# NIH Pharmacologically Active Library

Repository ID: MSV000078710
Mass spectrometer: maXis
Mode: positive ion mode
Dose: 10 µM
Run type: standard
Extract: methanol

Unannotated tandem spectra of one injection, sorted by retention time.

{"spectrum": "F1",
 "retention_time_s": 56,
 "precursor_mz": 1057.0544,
 "peaks": [[107.969, 33], [133.981, 34], [136.073, 58], [271.791, 21], [325.139, 27], [586.920, 30], [671.189, 28], [696.000, 25], [733.339, 19], [754.757, 21], [804.620, 26], [830.588, 26], [865.111, 25], [928.551, 25], [938.068, 19], [943.978, 100], [944.973, 37], [945.024, 20], [946.015, 21], [949.416, 19], [1021.884, 23], [1021.938, 30]]}

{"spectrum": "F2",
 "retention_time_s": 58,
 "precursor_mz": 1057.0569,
 "peaks": [[114.099, 22], [130.900, 26], [136.073, 22], [382.890, 13], [498.114, 14], [628.873, 19], [745.583, 12], [747.818, 5], [872.274, 12], [883.970, 11], [933.745, 6], [938.891, 9], [943.980, 100], [944.804, 5], [944.972, 13], [944.994, 10], [945.985, 14], [946.983, 15], [948.601, 18], [949.601, 16], [951.755, 10], [977.918, 18]]}

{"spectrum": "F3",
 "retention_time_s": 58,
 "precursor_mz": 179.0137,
 "peaks": [[93.860, 5], [101.001, 100], [101.058, 13], [152.055, 23], [176.919, 36]]}

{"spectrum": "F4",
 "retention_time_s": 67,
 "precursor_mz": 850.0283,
 "peaks": [[106.145, 4], [129.941, 34], [308.937, 38], [359.939, 31], [383.954, 31], [400.784, 37], [431.966, 27], [435.460, 22], [452.754, 17], [531.222, 32], [531.758, 32], [563.956, 26], [590.997, 25], [609.621, 29], [617.504, 4], [646.671, 34], [655.977, 11], [693.970, 28], [741.729, 27], [756.136, 11], [808.001, 100], [808.957, 14]]}

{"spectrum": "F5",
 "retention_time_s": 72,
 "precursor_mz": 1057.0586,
 "peaks": [[136.074, 92], [138.008, 14], [140.070, 24], [301.040, 20], [448.524, 23], [697.094, 16], [714.788, 17], [727.708, 20], [731.665, 17], [737.680, 18], [767.685, 16], [774.007, 21], [922.679, 17], [923.005, 17], [943.209, 13], [943.985, 100], [944.169, 14], [944.309, 17], [944.944, 26], [944.987, 42], [945.992, 17], [1039.963, 21]]}

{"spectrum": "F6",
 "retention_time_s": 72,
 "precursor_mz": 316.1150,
 "peaks": [[47.967, 22], [126.014, 19], [133.993, 19], [142.021, 17], [143.038, 19], [144.028, 17], [154.011, 17], [156.028, 19], [167.074, 18], [188.860, 15], [192.110, 16], [195.057, 16], [196.070, 19], [197.086, 20], [256.084, 17], [256.883, 20], [257.120, 17], [260.057, 100], [263.053, 18], [274.010, 19], [300.077, 16], [301.095, 22]]}

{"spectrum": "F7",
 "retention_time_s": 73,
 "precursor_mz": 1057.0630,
 "peaks": [[133.981, 17], [136.072, 54], [333.312, 13], [437.057, 30], [542.113, 17], [551.155, 14], [660.718, 16], [747.710, 14], [765.624, 24], [822.093, 10], [824.435, 18], [849.767, 9], [885.801, 16], [900.236, 8], [933.023, 20], [943.990, 100], [945.006, 40], [946.020, 12], [977.926, 17], [1015.527, 19], [1039.901, 13], [1039.958, 18]]}

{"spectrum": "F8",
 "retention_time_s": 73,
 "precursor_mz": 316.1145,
 "peaks": [[93.084, 39], [98.998, 36], [103.047, 42], [105.045, 40], [107.049, 40], [107.090, 57], [126.009, 35], [133.094, 60], [137.887, 32], [154.015, 46], [177.919, 64], [178.059, 46], [181.081, 49], [196.084, 58], [198.085, 55], [222.953, 30], [230.043, 40], [244.071, 31], [257.069, 36], [260.058, 100], [262.069, 38], [300.085, 53]]}

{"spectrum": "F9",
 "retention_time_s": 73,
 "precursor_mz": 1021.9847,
 "peaks": [[101.008, 44], [407.125, 4], [576.743, 26], [580.929, 20], [592.296, 27], [598.800, 6], [686.858, 22], [733.136, 30], [779.771, 13], [841.633, 39], [863.269, 16], [943.917, 28], [943.980, 100], [944.026, 38], [944.096, 31], [944.963, 12], [945.007, 21], [946.991, 38], [961.976, 42], [1001.917, 21]]}

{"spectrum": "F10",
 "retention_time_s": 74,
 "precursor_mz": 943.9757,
 "peaks": [[107.967, 96], [201.133, 87], [280.073, 57], [329.203, 92], [329.279, 100], [480.822, 60], [518.155, 57], [545.966, 64], [587.707, 68], [590.765, 51], [603.743, 74], [633.719, 83], [697.771, 64], [715.017, 55], [724.072, 77], [735.049, 66], [746.061, 79], [767.028, 96], [796.764, 72], [809.087, 51], [830.629, 68], [941.485, 62]]}

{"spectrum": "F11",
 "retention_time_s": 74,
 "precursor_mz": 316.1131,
 "peaks": [[99.000, 24], [123.078, 26], [125.029, 23], [129.069, 26], [131.085, 26], [135.089, 26], [135.117, 24], [143.084, 28], [154.010, 29], [155.015, 27], [160.075, 27], [165.027, 31], [167.034, 25], [167.944, 25], [214.036, 31], [217.022, 30], [221.117, 29], [238.125, 25], [260.061, 100], [262.058, 36], [262.897, 26], [272.073, 31]]}

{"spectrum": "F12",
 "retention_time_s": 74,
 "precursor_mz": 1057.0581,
 "peaks": [[132.907, 21], [136.077, 31], [606.656, 12], [728.067, 15], [730.680, 16], [772.645, 15], [789.963, 12], [791.290, 16], [824.617, 13], [850.868, 23], [899.698, 11], [912.369, 22], [922.001, 19], [925.528, 14], [940.752, 22], [943.844, 26], [943.985, 100], [944.993, 25], [945.959, 20], [987.590, 12], [992.826, 17], [1039.072, 13]]}

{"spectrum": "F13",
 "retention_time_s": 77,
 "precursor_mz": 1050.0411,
 "peaks": [[126.023, 25], [129.050, 100], [305.000, 9], [446.032, 45], [494.801, 28], [509.879, 30], [531.034, 33], [543.944, 31], [576.145, 7], [662.708, 20], [734.920, 28], [782.619, 17], [824.688, 4], [857.080, 31], [911.858, 27], [922.031, 25], [938.349, 28], [944.029, 27], [1005.940, 26]]}

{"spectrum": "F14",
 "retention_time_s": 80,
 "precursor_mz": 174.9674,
 "peaks": [[78.930, 5], [86.991, 45], [116.919, 39], [136.935, 67], [138.951, 100], [148.947, 37], [151.080, 50], [156.964, 47], [157.960, 46], [158.957, 44], [174.968, 41]]}

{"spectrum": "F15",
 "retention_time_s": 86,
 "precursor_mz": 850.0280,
 "peaks": [[107.961, 44], [184.983, 14], [245.915, 44], [412.330, 19], [451.974, 38], [486.786, 34], [490.772, 47], [513.815, 11], [543.958, 34], [545.770, 9], [581.672, 41], [677.049, 37], [678.702, 35], [689.724, 26], [741.279, 22], [807.997, 100], [808.068, 38], [808.975, 26], [809.014, 65], [819.554, 18], [832.149, 24]]}

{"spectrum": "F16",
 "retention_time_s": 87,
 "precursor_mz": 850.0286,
 "peaks": [[230.919, 41], [247.832, 31], [256.962, 34], [264.999, 26], [338.411, 11], [460.960, 25], [490.212, 41], [597.727, 26], [604.789, 23], [608.707, 47], [642.819, 23], [648.976, 27], [665.467, 37], [675.954, 64], [676.024, 46], [694.022, 22], [695.753, 18], [705.960, 20], [716.081, 15], [723.846, 11], [807.954, 65], [807.995, 100]]}

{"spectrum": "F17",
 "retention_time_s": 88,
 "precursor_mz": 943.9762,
 "peaks": [[280.003, 89], [329.254, 96], [415.890, 68], [424.470, 100], [445.842, 60], [480.817, 85], [510.931, 49], [524.768, 49], [565.966, 68], [584.170, 53], [620.708, 47], [622.767, 72], [656.323, 72], [674.094, 58], [677.965, 87], [681.349, 57], [691.214, 74], [714.728, 75], [740.687, 70], [769.968, 51], [786.693, 70], [797.690, 57]]}

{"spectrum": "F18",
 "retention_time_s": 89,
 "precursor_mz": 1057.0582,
 "peaks": [[114.104, 13], [135.052, 18], [136.071, 36], [137.072, 19], [230.937, 13], [621.010, 10], [679.838, 15], [685.068, 13], [689.195, 13], [702.769, 13], [770.106, 16], [784.774, 16], [820.460, 14], [838.562, 10], [859.003, 12], [868.667, 10], [873.513, 13], [943.992, 100], [944.967, 17], [944.984, 13], [945.015, 12], [945.029, 10]]}

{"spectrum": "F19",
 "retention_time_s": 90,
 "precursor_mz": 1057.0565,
 "peaks": [[75.021, 26], [85.865, 19], [88.947, 28], [114.104, 22], [136.075, 21], [137.070, 21], [301.212, 17], [617.415, 18], [642.698, 15], [676.992, 13], [747.001, 15], [778.797, 28], [849.625, 15], [911.532, 16], [924.994, 16], [930.669, 24], [943.994, 100], [944.116, 15], [944.995, 25], [945.982, 17], [954.925, 14], [1049.929, 14]]}

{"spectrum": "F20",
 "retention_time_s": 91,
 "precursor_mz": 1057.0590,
 "peaks": [[130.055, 22], [136.073, 79], [453.380, 14], [625.135, 15], [633.778, 13], [659.637, 14], [660.051, 16], [742.656, 21], [764.384, 15], [832.982, 18], [844.621, 14], [853.140, 15], [942.560, 19], [943.992, 100], [944.737, 13], [945.001, 33], [945.147, 15], [947.032, 15], [950.772, 16], [1021.903, 14], [1030.147, 12], [1053.932, 17]]}

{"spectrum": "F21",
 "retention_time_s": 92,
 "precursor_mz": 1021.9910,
 "peaks": [[253.061, 27], [269.265, 4], [285.909, 29], [300.840, 8], [530.978, 22], [571.706, 32], [619.633, 39], [658.978, 19], [708.194, 24], [717.142, 21], [723.777, 27], [740.028, 24], [744.246, 24], [761.399, 23], [763.444, 16], [827.843, 19], [841.009, 30], [880.617, 14], [926.697, 19], [942.566, 32], [943.982, 100], [944.989, 43]]}

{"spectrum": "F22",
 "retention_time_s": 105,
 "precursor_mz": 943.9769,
 "peaks": [[154.097, 78], [201.053, 100], [301.074, 53], [368.359, 85], [403.110, 78], [410.868, 64], [441.750, 50], [451.479, 83], [498.478, 85], [498.985, 81], [510.742, 85], [545.905, 76], [612.854, 57], [618.731, 74], [797.674, 67], [799.609, 69], [815.741, 60], [902.051, 90], [914.684, 86], [922.013, 66], [940.782, 43], [941.026, 62]]}

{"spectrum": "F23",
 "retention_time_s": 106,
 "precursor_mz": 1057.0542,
 "peaks": [[136.071, 34], [158.952, 18], [158.975, 12], [185.048, 23], [234.868, 13], [299.016, 21], [301.693, 10], [555.020, 11], [646.433, 12], [675.563, 12], [750.765, 21], [827.728, 12], [836.674, 16], [887.512, 17], [915.539, 17], [918.879, 14], [943.992, 100], [944.983, 26], [946.012, 18], [970.605, 12], [1022.087, 12], [1045.979, 25]]}

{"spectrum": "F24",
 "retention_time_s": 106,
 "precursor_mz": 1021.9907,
 "peaks": [[79.918, 4], [187.092, 26], [313.206, 19], [503.897, 12], [620.713, 24], [639.362, 19], [661.755, 4], [758.787, 18], [809.698, 15], [908.026, 22], [914.913, 25], [921.994, 22], [927.314, 31], [928.303, 19], [943.986, 100], [944.950, 15], [945.017, 21]]}

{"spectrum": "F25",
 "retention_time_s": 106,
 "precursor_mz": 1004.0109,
 "peaks": [[207.184, 5], [227.955, 39], [312.122, 47], [344.424, 18], [568.726, 32], [624.791, 22], [627.675, 22], [651.808, 33], [792.701, 47], [799.159, 37], [824.645, 28], [828.416, 42], [843.591, 24], [856.089, 31], [884.999, 35], [922.033, 38], [943.993, 100], [944.981, 26], [945.981, 30]]}

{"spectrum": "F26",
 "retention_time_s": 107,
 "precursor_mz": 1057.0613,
 "peaks": [[136.025, 23], [136.070, 70], [139.039, 34], [301.212, 25], [421.224, 16], [599.704, 13], [667.049, 21], [696.908, 15], [709.141, 15], [770.686, 25], [790.035, 19], [855.029, 16], [860.351, 21], [901.315, 12], [944.003, 100], [944.984, 39], [946.006, 44], [947.736, 6], [955.753, 6], [974.180, 11], [1007.005, 14], [1029.909, 18]]}

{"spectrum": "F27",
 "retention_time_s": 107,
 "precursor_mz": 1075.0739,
 "peaks": [[55.916, 24], [154.094, 50], [157.083, 100], [159.062, 30], [290.901, 13], [405.107, 3], [413.369, 21], [580.908, 30], [651.686, 26], [685.131, 23], [699.686, 21], [718.623, 36], [944.002, 16]]}

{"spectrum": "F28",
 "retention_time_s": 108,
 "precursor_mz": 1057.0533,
 "peaks": [[66.012, 10], [136.074, 20], [137.077, 15], [137.910, 14], [140.062, 13], [517.820, 11], [564.788, 13], [666.941, 11], [750.094, 18], [753.740, 13], [762.652, 20], [794.809, 20], [817.578, 9], [822.617, 12], [916.828, 11], [926.448, 9], [943.984, 100], [945.008, 57], [947.736, 12], [948.202, 17], [959.895, 15], [1040.001, 12]]}

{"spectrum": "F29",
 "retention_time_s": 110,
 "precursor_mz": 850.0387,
 "peaks": [[226.953, 44], [237.097, 41], [319.920, 48], [458.758, 31], [480.980, 59], [486.746, 25], [513.792, 19], [541.746, 35], [561.723, 43], [622.753, 29], [670.741, 35], [675.993, 35], [688.340, 36], [715.794, 37], [788.018, 29], [808.012, 100], [808.991, 36], [809.053, 27], [809.897, 19], [809.993, 16]]}

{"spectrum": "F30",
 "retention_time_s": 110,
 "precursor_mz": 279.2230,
 "peaks": [[144.913, 49], [149.027, 48], [152.948, 59], [165.900, 100], [167.926, 68], [177.905, 43], [183.904, 49], [221.268, 26], [237.879, 45], [263.911, 40]]}

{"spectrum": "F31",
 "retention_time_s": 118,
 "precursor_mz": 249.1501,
 "peaks": [[136.073, 100], [138.957, 35], [150.914, 27], [212.217, 8], [213.823, 13], [215.173, 46], [223.961, 9], [237.115, 19]]}

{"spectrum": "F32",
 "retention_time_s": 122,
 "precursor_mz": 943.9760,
 "peaks": [[99.027, 43], [158.952, 61], [342.852, 36], [409.876, 73], [432.736, 54], [468.455, 43], [480.499, 61], [524.125, 77], [567.814, 70], [601.085, 77], [603.380, 68], [631.090, 59], [685.444, 43], [695.638, 55], [703.149, 68], [721.625, 61], [771.344, 64], [789.979, 62], [816.366, 100], [858.391, 77], [922.302, 48], [927.647, 46]]}

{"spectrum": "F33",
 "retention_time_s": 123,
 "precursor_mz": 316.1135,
 "peaks": [[61.087, 29], [107.045, 33], [121.070, 66], [127.013, 31], [131.046, 45], [133.063, 35], [145.062, 45], [147.077, 43], [157.066, 34], [164.973, 37], [166.018, 54], [197.090, 55], [197.169, 16], [217.028, 49], [232.070, 36], [260.057, 100], [262.036, 39], [272.043, 42], [300.087, 44], [301.084, 39], [316.116, 47]]}

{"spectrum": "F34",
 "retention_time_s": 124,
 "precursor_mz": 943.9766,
 "peaks": [[176.041, 100], [197.072, 80], [276.143, 80], [504.844, 88], [551.902, 53], [554.726, 47], [563.980, 59], [657.915, 80], [734.671, 31], [739.297, 25], [777.615, 88], [781.026, 96], [797.618, 82], [809.902, 43], [855.303, 53], [866.522, 63], [923.047, 47]]}

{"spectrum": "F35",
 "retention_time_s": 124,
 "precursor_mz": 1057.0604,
 "peaks": [[136.074, 56], [136.930, 17], [169.055, 27], [380.879, 12], [533.085, 7], [544.673, 15], [554.209, 9], [669.236, 17], [866.956, 12], [928.188, 8], [943.886, 18], [943.994, 100], [945.010, 24], [945.998, 14], [950.502, 10], [953.124, 11], [958.102, 8], [978.117, 9]]}

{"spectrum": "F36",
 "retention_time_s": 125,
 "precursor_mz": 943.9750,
 "peaks": [[133.981, 69], [193.118, 85], [531.115, 65], [576.723, 46], [621.749, 46], [658.609, 62], [687.686, 62], [716.038, 58], [753.680, 69], [767.198, 52], [773.645, 58], [782.901, 65], [784.021, 100], [787.615, 73], [799.647, 81], [803.654, 52], [805.704, 83], [808.848, 83], [813.059, 62], [829.974, 62], [875.097, 75], [941.777, 50]]}

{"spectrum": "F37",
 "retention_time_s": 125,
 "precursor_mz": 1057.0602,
 "peaks": [[136.076, 40], [167.980, 9], [606.788, 18], [622.837, 12], [655.680, 14], [818.557, 16], [839.589, 17], [872.026, 8], [898.025, 12], [921.033, 11], [943.990, 100], [944.167, 10], [944.992, 24], [945.384, 7], [946.009, 8], [946.211, 10], [949.139, 19], [953.861, 21], [990.894, 11], [1008.647, 10], [1011.488, 18], [1039.949, 18]]}

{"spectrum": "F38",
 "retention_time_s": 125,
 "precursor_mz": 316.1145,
 "peaks": [[68.067, 61], [69.893, 41], [110.945, 54], [117.067, 41], [119.081, 89], [123.080, 100], [133.061, 47], [135.119, 39], [154.011, 53], [158.942, 48], [167.027, 53], [168.086, 40], [183.061, 54], [196.075, 39], [214.038, 44], [247.850, 50], [249.992, 46], [260.063, 76], [260.093, 56], [262.049, 92], [295.899, 41], [316.118, 86]]}

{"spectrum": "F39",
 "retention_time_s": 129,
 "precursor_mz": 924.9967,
 "peaks": [[238.963, 5], [256.970, 3], [341.946, 6], [350.970, 4], [433.948, 6], [565.964, 8], [657.974, 6], [677.981, 18], [678.974, 5], [789.985, 12], [790.988, 3], [918.974, 3], [922.011, 100], [923.009, 31]]}

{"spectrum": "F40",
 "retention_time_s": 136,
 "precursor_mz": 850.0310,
 "peaks": [[255.088, 49], [274.073, 49], [332.734, 23], [332.912, 27], [338.931, 32], [365.896, 41], [377.267, 24], [385.226, 22], [423.941, 9], [480.914, 26], [506.012, 13], [566.786, 33], [568.776, 4], [677.023, 19], [696.342, 31], [808.002, 100], [809.001, 25], [811.211, 9], [819.383, 13]]}

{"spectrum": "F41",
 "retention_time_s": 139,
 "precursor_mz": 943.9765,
 "peaks": [[158.162, 13], [352.650, 13], [379.292, 21], [381.108, 82], [470.353, 97], [498.500, 97], [502.303, 36], [509.475, 31], [513.819, 74], [594.680, 62], [596.784, 62], [605.754, 74], [628.054, 69], [673.837, 97], [760.916, 54], [769.185, 95], [770.687, 67], [784.730, 87], [901.997, 33], [902.690, 69], [922.025, 69], [941.497, 100]]}

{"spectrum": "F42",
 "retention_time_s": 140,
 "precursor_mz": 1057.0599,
 "peaks": [[134.992, 8], [136.070, 37], [137.074, 27], [297.181, 23], [380.906, 20], [483.957, 11], [523.793, 16], [613.770, 20], [677.971, 11], [727.573, 9], [791.082, 8], [837.941, 15], [882.130, 23], [903.647, 16], [914.612, 13], [922.019, 15], [943.994, 100], [944.914, 8], [945.001, 43], [946.031, 27], [979.923, 8], [1039.969, 12]]}

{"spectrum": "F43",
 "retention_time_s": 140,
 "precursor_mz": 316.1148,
 "peaks": [[90.925, 36], [105.036, 61], [105.063, 54], [108.056, 47], [116.017, 39], [119.087, 44], [122.069, 37], [131.067, 39], [135.115, 43], [141.031, 47], [154.008, 48], [156.008, 44], [167.027, 43], [168.078, 39], [169.091, 42], [182.065, 39], [197.083, 41], [208.898, 43], [260.052, 100], [262.058, 40], [266.127, 39], [316.110, 37]]}

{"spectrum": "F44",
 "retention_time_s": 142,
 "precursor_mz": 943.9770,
 "peaks": [[415.326, 58], [451.031, 5], [469.736, 23], [480.473, 9], [500.498, 65], [500.600, 7], [565.962, 27], [574.722, 25], [619.504, 31], [633.427, 32], [677.956, 30], [690.911, 45], [694.719, 18], [720.738, 35], [725.893, 28], [743.811, 32], [800.256, 48], [901.919, 29], [943.989, 100]]}

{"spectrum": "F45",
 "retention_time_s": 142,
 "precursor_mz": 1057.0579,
 "peaks": [[136.072, 56], [137.063, 23], [137.078, 26], [137.950, 18], [140.069, 29], [355.955, 17], [463.883, 31], [491.491, 20], [540.741, 25], [550.766, 16], [567.544, 19], [793.659, 20], [827.236, 18], [831.805, 18], [892.214, 16], [897.036, 28], [908.716, 20], [943.464, 20], [943.985, 100], [945.004, 56], [949.851, 17], [961.419, 24]]}

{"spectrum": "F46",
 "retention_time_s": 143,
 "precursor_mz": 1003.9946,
 "peaks": [[107.969, 36], [132.988, 53], [133.875, 20], [133.993, 43], [193.052, 38], [222.077, 34], [566.933, 36], [632.767, 31], [633.753, 40], [649.782, 44], [674.235, 45], [679.174, 45], [701.166, 45], [764.637, 41], [850.769, 28], [902.667, 19], [943.932, 35], [944.018, 100], [944.125, 35], [944.978, 49], [949.484, 28], [961.882, 24]]}

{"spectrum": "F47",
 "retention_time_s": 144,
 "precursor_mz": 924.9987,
 "peaks": [[321.923, 4], [453.961, 4], [454.928, 4], [544.985, 4], [565.965, 6], [657.964, 4], [677.978, 10], [678.950, 4], [679.976, 3], [789.991, 15], [790.998, 4], [829.057, 3], [922.011, 100], [922.708, 3], [923.015, 30]]}

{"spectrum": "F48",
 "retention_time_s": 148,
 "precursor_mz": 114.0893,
 "peaks": [[96.079, 100], [114.091, 98]]}

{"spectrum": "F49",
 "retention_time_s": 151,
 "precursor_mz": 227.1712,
 "peaks": [[97.066, 36], [109.060, 25], [114.094, 100], [115.965, 30], [116.932, 34], [116.968, 50], [120.965, 47], [138.968, 26], [156.976, 20], [158.970, 32], [161.963, 19], [174.987, 27], [179.059, 29], [194.926, 32], [198.112, 35]]}

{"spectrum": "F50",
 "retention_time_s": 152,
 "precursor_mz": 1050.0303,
 "peaks": [[129.052, 100], [133.983, 18], [535.579, 6], [644.748, 19], [673.676, 39], [688.663, 19], [712.840, 14], [720.706, 13], [742.726, 15], [783.069, 15], [800.154, 29], [833.930, 23], [944.013, 19], [944.087, 23], [997.414, 34], [1006.973, 23], [1007.914, 13], [1041.895, 4]]}

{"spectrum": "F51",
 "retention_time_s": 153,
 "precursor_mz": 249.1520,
 "peaks": [[99.965, 26], [116.927, 34], [133.022, 31], [133.986, 25], [136.071, 100], [137.079, 32], [145.083, 30], [160.911, 24], [165.990, 28], [233.059, 25]]}

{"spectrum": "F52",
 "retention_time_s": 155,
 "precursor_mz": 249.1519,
 "peaks": [[77.029, 23], [100.020, 16], [105.065, 22], [119.096, 27], [136.073, 100], [167.911, 21], [171.101, 23], [176.950, 18], [186.907, 19], [228.981, 12], [234.956, 23]]}

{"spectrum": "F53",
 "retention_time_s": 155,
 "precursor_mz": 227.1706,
 "peaks": [[96.079, 22], [104.957, 31], [114.091, 100], [114.870, 11], [115.097, 28], [121.954, 17], [138.961, 28], [140.956, 22], [156.971, 19], [158.972, 19], [165.086, 28], [174.981, 31], [185.969, 26], [225.047, 23]]}

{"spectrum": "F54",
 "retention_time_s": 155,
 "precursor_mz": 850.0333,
 "peaks": [[182.969, 26], [340.938, 23], [371.053, 31], [371.794, 5], [406.811, 33], [431.953, 25], [505.014, 23], [543.958, 30], [634.776, 26], [664.789, 41], [676.961, 29], [687.097, 31], [727.320, 28], [730.356, 6], [740.704, 8], [745.468, 23], [807.971, 33], [808.009, 100], [808.056, 31], [808.939, 19], [808.990, 30], [809.081, 41]]}

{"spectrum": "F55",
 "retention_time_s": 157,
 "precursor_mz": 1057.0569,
 "peaks": [[81.053, 11], [133.831, 9], [136.074, 32], [439.532, 6], [605.921, 9], [617.662, 8], [735.756, 10], [739.286, 8], [755.721, 9], [788.850, 8], [818.768, 8], [943.342, 11], [944.007, 100], [945.007, 18], [945.995, 7], [949.128, 8], [950.373, 8], [959.969, 6], [970.277, 7], [995.939, 6], [1021.935, 6], [1029.859, 7]]}

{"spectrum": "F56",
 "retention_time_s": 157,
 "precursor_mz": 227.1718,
 "peaks": [[49.022, 9], [49.060, 8], [100.956, 9], [101.949, 9], [103.053, 10], [113.942, 4], [114.091, 100], [115.092, 8], [120.081, 9], [120.953, 10], [121.094, 10], [133.066, 8], [166.948, 7], [166.986, 6], [167.862, 4], [174.978, 11], [185.967, 5], [204.933, 6]]}

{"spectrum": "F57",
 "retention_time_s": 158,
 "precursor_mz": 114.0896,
 "peaks": [[74.283, 37], [84.451, 27], [96.081, 58], [114.093, 100]]}

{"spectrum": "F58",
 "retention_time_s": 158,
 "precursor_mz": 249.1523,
 "peaks": [[52.947, 4], [54.002, 14], [79.115, 15], [89.056, 19], [90.929, 16], [116.008, 9], [136.073, 100], [137.077, 13], [138.055, 14], [154.092, 12], [182.904, 10], [197.981, 14], [198.929, 14]]}

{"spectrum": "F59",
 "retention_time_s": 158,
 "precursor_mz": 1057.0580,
 "peaks": [[133.979, 17], [136.074, 60], [151.896, 9], [156.065, 18], [412.920, 15], [525.147, 10], [621.750, 13], [655.885, 12], [781.862, 12], [792.012, 10], [827.557, 14], [830.807, 17], [843.054, 12], [854.315, 15], [943.989, 100], [944.107, 12], [944.150, 15], [944.933, 13], [945.000, 10], [945.967, 12], [947.976, 14], [949.638, 16]]}

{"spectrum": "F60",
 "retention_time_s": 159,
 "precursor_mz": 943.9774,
 "peaks": [[158.013, 49], [213.006, 27], [297.689, 5], [388.394, 36], [490.014, 35], [519.706, 23], [564.817, 19], [599.276, 27], [600.778, 38], [601.291, 34], [624.754, 38], [648.718, 34], [679.761, 36], [683.976, 30], [693.666, 40], [746.676, 35], [921.989, 12], [943.974, 100]]}

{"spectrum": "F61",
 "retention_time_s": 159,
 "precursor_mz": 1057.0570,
 "peaks": [[120.993, 15], [136.073, 21], [137.877, 13], [328.154, 11], [497.928, 14], [523.101, 25], [536.750, 13], [585.259, 14], [642.523, 13], [663.523, 18], [678.096, 12], [688.852, 17], [714.644, 18], [718.566, 12], [878.051, 15], [882.225, 18], [888.616, 14], [900.032, 12], [943.999, 100], [944.474, 12], [944.927, 17], [944.998, 19]]}

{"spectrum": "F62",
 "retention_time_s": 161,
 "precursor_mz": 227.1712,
 "peaks": [[67.004, 5], [79.889, 7], [96.082, 18], [97.059, 7], [100.944, 10], [101.953, 10], [106.066, 6], [114.091, 100], [115.092, 9], [116.100, 10], [120.082, 7], [121.092, 9], [123.023, 3], [126.966, 7], [128.058, 7], [138.964, 8], [156.976, 8], [158.085, 8], [166.959, 7], [177.908, 6]]}

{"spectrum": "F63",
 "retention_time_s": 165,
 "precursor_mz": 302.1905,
 "peaks": [[95.084, 37], [99.883, 11], [102.090, 100], [105.069, 16], [123.116, 24], [129.112, 10], [133.075, 9], [140.071, 11], [149.891, 11], [158.992, 11], [159.010, 10], [178.062, 7], [184.171, 13], [189.044, 5], [200.070, 9], [214.913, 7], [215.897, 7], [242.032, 13]]}
